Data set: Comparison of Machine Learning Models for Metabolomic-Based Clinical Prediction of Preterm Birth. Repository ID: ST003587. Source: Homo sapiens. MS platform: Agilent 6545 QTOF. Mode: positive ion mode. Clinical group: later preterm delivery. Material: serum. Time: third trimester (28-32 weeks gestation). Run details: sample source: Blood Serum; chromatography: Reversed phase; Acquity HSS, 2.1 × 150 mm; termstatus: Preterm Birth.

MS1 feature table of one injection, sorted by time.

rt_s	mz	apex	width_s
369	141.554	2.4e3	4
369	185.117	2.2e3	4
369	240.157	7.9e2	8
369	164.107	1.4e3	3
369	295.114	9.5e2	7
370	222.146	3.4e3	9
370	287.182	2.3e3	7
370	293.135	1.3e3	6
370	200.164	1.4e3	10
370	263.029	7.8e2	4
371	431.223	1.2e3	5
371	227.059	7.2e2	4
371	254.971	1.0e3	4
371	309.166	9.5e2	16
371	171.101	8.0e2	6
371	347.159	7.9e2	4
372	232.989	1.5e3	3
372	134.546	9.2e2	4
372	234.986	8.3e2	3
372	412.234	7.3e2	8
372	211.094	2.1e3	3
372	233.075	1.3e3	3
372	147.080	1.2e3	5
372	552.342	1.6e3	9
373	477.265	8.8e2	9
373	312.177	1.0e3	4
373	434.246	7.4e2	7
373	318.130	2.0e3	4
373	296.183	8.5e2	4
374	302.231	4.2e3	3
374	361.218	9.4e2	3
374	241.140	1.2e3	6
375	595.364	4.9e3	9
375	305.134	1.2e3	7
376	341.192	9.4e2	3
376	237.109	3.8e3	4
377	186.148	8.1e2	3
377	205.083	5.4e3	4
377	144.138	3.4e3	3
377	205.131	8.5e2	4
378	355.171	1.3e3	4
378	521.291	1.1e3	9
378	640.393	1.1e3	8
379	639.391	3.7e3	9
379	267.119	2.2e3	4
379	241.104	1.2e3	4
379	303.119	4.7e3	3
379	242.175	3.0e3	3
379	227.125	7.7e2	13
379	105.033	1.6e3	4
379	291.119	1.4e3	4
380	285.166	1.2e3	5
380	341.156	3.5e3	4
380	223.093	3.3e3	4
380	499.250	1.4e3	4
380	303.083	1.1e3	4
380	302.031	9.2e2	3
380	217.081	1.2e3	4
380	281.135	1.1e3	13
380	247.093	9.8e2	4
380	565.317	9.3e2	9
381	261.109	4.0e3	4
381	353.203	1.7e3	9
381	127.112	1.1e3	3
381	126.548	1.1e3	4
381	155.106	1.0e3	5
381	179.104	7.9e2	8
381	683.416	2.0e3	8
381	363.215	1.7e3	4
383	299.145	1.2e3	5
383	231.097	8.7e2	11
383	222.146	3.6e3	9
383	279.156	1.1e3	18
383	609.343	7.3e2	10
383	252.156	3.0e3	3
383	212.164	9.2e2	3
384	235.093	1.3e3	4
384	230.174	7.9e2	3
384	265.140	2.7e3	7
385	375.216	1.9e3	9
385	727.442	9.9e2	9
386	389.249	3.0e3	7
386	144.138	1.1e3	4
386	252.123	7.8e2	4
386	293.134	1.7e3	9
387	134.096	3.4e3	4
387	329.155	9.5e2	8
387	420.198	7.3e2	5
387	397.229	1.8e3	8
387	122.096	1.7e3	4
387	105.033	8.3e2	4
387	243.156	5.0e3	4
387	293.194	7.5e2	6
388	246.242	3.0e3	3
388	341.192	2.0e3	3
388	195.098	1.1e3	6
389	433.275	2.2e3	8
389	340.208	2.1e3	3
389	419.242	1.6e3	8
389	104.038	1.4e3	18
389	265.103	7.9e2	7
390	367.135	4.6e3	3
390	151.111	1.7e3	17
390	241.104	1.2e3	4
390	422.058	5.0e3	3
390	133.101	1.3e3	17
391	107.085	1.2e3	18
391	169.122	1.0e3	21
391	339.176	3.7e3	4
391	214.143	2.0e3	4
391	238.177	5.7e3	3
391	441.255	1.1e3	9
391	314.231	1.1e3	6
391	124.551	1.0e3	18
391	356.205	8.9e2	3
392	302.031	1.3e3	3
392	219.174	1.7e3	4
392	304.028	9.0e2	3
392	477.302	3.8e3	8
392	251.161	1.1e3	9
392	93.070	7.3e2	15
393	237.145	3.6e3	9
393	219.097	2.1e3	4
393	157.122	1.6e3	4
393	139.111	1.1e3	4
393	463.268	9.0e2	8
393	81.520	7.3e2	32
394	91.054	9.0e2	17
394	178.099	1.5e3	4
394	291.119	1.4e3	4
394	235.093	1.0e3	4
394	280.187	7.1e2	6
395	521.328	5.0e3	9
395	205.122	2.8e3	4
395	148.112	5.9e3	4
395	121.088	1.9e3	4
395	485.281	7.1e2	8
396	277.176	8.7e2	3
396	263.124	2.2e3	8
397	267.120	3.3e3	4
397	565.354	5.4e3	9
397	287.182	2.6e3	4
397	261.169	2.2e3	3
397	243.158	2.1e3	4
397	305.134	1.8e3	4
397	150.062	9.2e2	3
398	170.575	1.5e3	4
398	331.208	3.9e3	6
398	171.138	1.4e3	4
398	214.143	2.9e3	4
399	352.172	2.4e3	4
399	609.380	4.8e3	9
399	369.141	1.4e3	4
400	269.114	2.5e3	3
400	281.135	1.5e3	4
400	241.177	1.3e3	3
401	366.218	8.3e2	5
401	311.145	8.2e2	12
401	653.406	4.2e3	9
401	257.135	9.0e2	7
401	265.104	1.8e3	5
401	247.130	1.2e3	13
402	285.166	2.0e3	8
402	331.150	2.2e3	4
402	123.080	9.6e2	14
402	192.135	8.7e2	4
402	313.161	3.3e3	5
403	375.234	2.7e3	5
403	294.196	1.4e3	4
403	183.101	1.3e3	11
403	223.130	1.4e3	4
403	360.211	2.1e3	10
403	248.128	1.1e3	4
404	697.433	2.5e3	8
404	271.114	1.8e3	6
404	238.142	1.1e3	5
405	207.099	5.2e3	4
405	301.161	1.4e3	6
405	360.712	7.5e2	8
406	406.218	4.5e3	8
406	382.224	2.7e3	9
406	741.458	1.3e3	9
406	269.171	2.7e3	4
406	340.210	2.5e3	4
406	208.132	1.1e3	6
407	404.738	1.1e3	9
407	237.145	3.5e3	4
407	419.260	1.8e3	6
407	227.125	1.2e3	4
407	329.192	1.9e3	7
407	158.153	1.5e3	4
407	334.235	1.3e3	3
407	261.109	1.3e3	4
408	323.181	9.4e2	6
408	404.237	2.9e3	9
408	112.059	1.3e3	3
408	142.122	1.0e3	4
408	623.359	7.2e2	10
409	200.104	7.3e2	4
409	178.123	1.3e3	4
